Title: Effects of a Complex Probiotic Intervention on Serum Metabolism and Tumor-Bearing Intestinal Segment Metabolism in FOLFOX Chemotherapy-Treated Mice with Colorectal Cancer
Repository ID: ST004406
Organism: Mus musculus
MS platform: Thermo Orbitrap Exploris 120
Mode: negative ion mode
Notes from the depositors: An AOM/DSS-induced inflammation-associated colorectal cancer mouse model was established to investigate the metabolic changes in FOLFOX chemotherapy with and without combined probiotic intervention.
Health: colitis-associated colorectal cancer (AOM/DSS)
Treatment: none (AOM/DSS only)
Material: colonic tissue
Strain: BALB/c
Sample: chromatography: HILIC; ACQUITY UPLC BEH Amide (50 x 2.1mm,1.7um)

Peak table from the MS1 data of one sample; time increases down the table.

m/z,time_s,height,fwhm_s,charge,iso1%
174.001,118,5.2e5,8,-,-
247.013,118,5.2e5,11,-,-
552.365,118,3.6e5,3,-,-
231.035,118,2.8e5,10,-,-
490.329,118,2.4e5,3,-,-
210.037,118,2.4e5,7,-,-
336.122,118,1.8e5,3,-,-
275.056,118,1.7e5,9,-,-
133.031,118,1.1e5,7,-,-
767.540,118,8.5e4,11,-,-
516.321,119,6.9e5,3,-,-
720.356,119,6.1e5,3,-,-
293.113,119,5.5e5,3,-,-
356.108,119,2.6e5,3,-,-
169.061,119,1.1e5,7,-,-
146.982,119,8.4e4,3,-,-
527.308,119,8.5e5,3,-,-
549.290,119,7.4e5,3,-,-
145.050,119,7.3e5,4,-,-
541.326,119,5.8e5,4,-,-
576.326,119,3.9e5,3,-,-
546.315,119,3.5e5,3,-,-
562.289,119,2.5e5,2,-,-
551.307,119,1.3e5,3,-,-
241.092,119,1.2e5,3,-,-
172.030,119,9.6e4,4,-,-
268.030,119,9.0e4,36,-,-
526.349,120,1.1e6,3,1,25
565.263,120,5.2e5,3,-,-
450.261,120,3.8e5,3,-,-
529.324,120,3.4e5,3,-,-
146.061,120,2.6e5,3,-,-
392.032,120,2.5e5,18,-,-
171.014,120,2.4e5,11,-,-
346.044,120,1.2e5,12,-,-
98.020,120,1.2e5,7,-,-
261.054,120,1.2e5,15,-,-
270.108,120,1.2e5,10,-,-
521.259,120,1.0e5,5,-,-
233.029,120,1.0e5,42,-,-
286.049,120,8.8e4,5,-,-
118.041,120,8.7e4,19,-,-
380.141,121,2.9e5,3,-,-
98.029,121,1.6e5,28,-,-
395.032,121,1.3e5,16,-,-
491.089,121,1.1e5,9,-,-
180.077,121,1.0e5,11,-,-
350.078,121,9.0e4,9,-,-
250.144,121,8.4e4,9,-,-
523.275,121,8.6e5,3,-,-
501.293,121,8.4e5,3,-,-
706.377,121,6.9e5,3,-,-
539.248,121,6.1e5,3,-,-
515.308,121,4.7e5,3,-,-
520.300,121,3.9e5,2,-,-
536.274,121,3.0e5,2,-,-
240.098,121,1.8e5,9,-,-
493.303,121,1.7e5,7,-,-
287.062,121,1.1e5,8,-,-
474.074,121,1.1e5,10,-,-
226.082,121,9.7e4,9,-,-
208.985,121,8.0e4,19,-,-
346.076,122,2.7e5,3,-,-
551.085,122,1.7e5,16,-,-
303.093,122,1.4e5,8,-,-
190.035,122,1.1e5,16,-,-
180.041,122,9.8e4,8,-,-
179.037,122,8.4e4,7,-,-
489.092,122,8.0e4,7,-,-
135.894,122,8.0e4,10,-,-
393.197,123,3.9e5,5,-,-
435.208,123,2.2e5,3,-,-
259.129,123,1.7e5,4,-,-
497.310,123,1.2e5,3,-,-
249.987,123,1.2e5,9,-,-
434.053,123,1.1e5,9,-,-
234.009,123,8.0e4,9,-,-
193.025,123,7.8e4,20,-,-
330.202,123,8.5e5,4,1,16
155.009,123,2.7e5,3,-,-
453.001,123,1.7e5,9,-,-
450.026,123,1.6e5,9,-,-
196.047,123,1.4e5,3,-,-
447.052,123,1.3e5,7,-,-
279.134,123,1.2e5,5,-,-
184.036,123,8.8e4,9,-,-
505.255,123,8.6e4,6,-,-
158.938,123,8.1e4,7,-,-
182.988,123,8.0e4,55,-,-
157.025,124,6.3e5,7,-,-
410.266,124,5.0e5,2,-,-
113.035,124,3.2e5,6,-,-
99.008,124,2.9e5,47,-,-
98.020,124,1.2e5,9,-,-
437.027,124,1.1e5,8,-,-
234.975,124,9.8e4,9,-,-
151.061,125,5.2e5,5,-,-
249.078,125,1.6e5,5,-,-
98.021,125,1.3e5,8,-,-
161.913,125,1.3e5,25,-,-
131.071,125,1.1e5,3,-,-
148.040,125,9.7e4,7,-,-
201.057,125,1.2e6,3,1,9
200.061,125,2.8e5,3,-,-
184.061,125,1.3e5,3,-,-
144.045,125,8.6e4,8,-,-
349.172,126,9.7e5,3,-,-
189.040,126,8.2e5,3,-,-
296.072,126,8.2e5,4,1,10
840.571,126,1.3e5,7,-,-
241.118,126,1.1e5,3,-,-
233.077,126,8.5e4,3,-,-
284.061,127,4.5e5,12,1,11
188.035,127,1.8e5,5,-,-
492.256,127,1.6e5,4,-,-
369.227,127,6.1e5,3,1,22
470.274,127,1.9e5,7,-,-
508.230,127,1.2e5,3,-,-
160.061,127,9.1e4,4,-,-
257.042,127,8.9e4,8,-,-
132.012,127,8.4e4,4,-,-
160.935,127,8.2e4,12,-,-
489.282,127,7.9e4,6,-,-
265.118,128,6.7e5,3,-,-
287.186,128,2.0e5,4,-,-
243.898,128,1.7e5,11,-,-
368.049,128,1.4e5,5,-,-
256.019,128,8.1e4,23,-,-
209.948,129,1.0e6,18,1,12
247.042,129,3.4e5,4,-,-
339.012,129,2.8e5,2,-,-
184.047,129,1.4e5,4,-,-
244.896,129,1.2e5,21,-,-
747.563,129,1.1e5,6,-,-
121.944,129,1.0e5,26,-,-
119.947,129,2.8e5,28,-,-
183.001,129,9.7e4,19,-,-
189.033,130,4.9e5,3,-,-
225.926,130,2.3e5,26,-,-
188.971,130,2.0e5,6,-,-
255.159,130,1.8e5,8,-,-
172.994,130,1.5e5,6,-,-
205.961,130,1.1e5,6,-,-
155.046,130,9.3e4,3,-,-
148.970,130,9.2e4,32,-,-
128.959,130,9.2e4,6,-,-
201.124,131,1.0e6,3,1,10
187.009,131,4.1e5,8,1,13
165.076,131,8.6e4,3,-,-
129.975,131,8.5e4,7,-,-
231.134,132,8.8e5,3,1,13
162.939,132,7.0e5,31,-,-
129.030,132,6.1e5,6,-,-
202.987,132,4.9e5,8,-,-
86.024,132,3.1e5,8,-,-
285.170,132,3.0e5,3,-,-
235.108,132,2.9e5,3,-,-
229.144,132,1.9e5,3,-,-
348.165,132,1.7e5,3,-,-
316.111,132,1.6e5,3,-,-
187.108,132,1.4e5,3,-,-
363.151,132,1.4e5,3,-,-
214.007,132,8.8e4,3,-,-
127.001,132,8.1e5,10,-,-
306.057,132,3.6e5,4,-,-
306.070,132,3.2e5,3,-,-
302.098,132,2.8e5,3,-,-
142.975,132,2.6e5,9,-,-
305.073,132,2.3e5,3,-,-
336.061,132,2.1e5,6,-,-
305.055,132,2.1e5,4,-,-
303.094,132,2.0e5,3,-,-
328.039,132,2.0e5,3,-,-
322.044,132,2.0e5,3,-,-
273.065,132,1.8e5,6,-,-
288.083,132,1.6e5,3,-,-
157.086,132,1.2e5,4,-,-
314.098,132,1.1e5,3,-,-
319.069,132,1.0e5,3,-,-
278.054,132,9.6e4,4,-,-
323.072,132,8.9e4,17,-,-
422.058,132,8.8e4,3,-,-
336.080,133,2.5e5,3,-,-
316.187,133,1.4e5,6,-,-
393.161,134,1.6e5,4,-,-
142.050,134,8.5e4,9,-,-
144.030,134,7.0e5,8,1,7
126.019,134,5.7e5,8,-,-
255.046,134,2.1e5,34,-,-
330.166,134,1.2e5,4,-,-
82.029,134,1.0e5,5,-,-
244.981,134,8.8e4,7,-,-
499.305,134,8.6e4,4,-,-
229.007,135,2.9e5,6,-,-
101.981,135,1.8e5,31,-,-
98.020,135,1.1e5,16,-,-
219.080,136,1.3e5,3,-,-
240.046,136,1.1e5,25,-,-
261.124,137,9.4e4,5,-,-
206.974,138,3.4e5,28,-,-
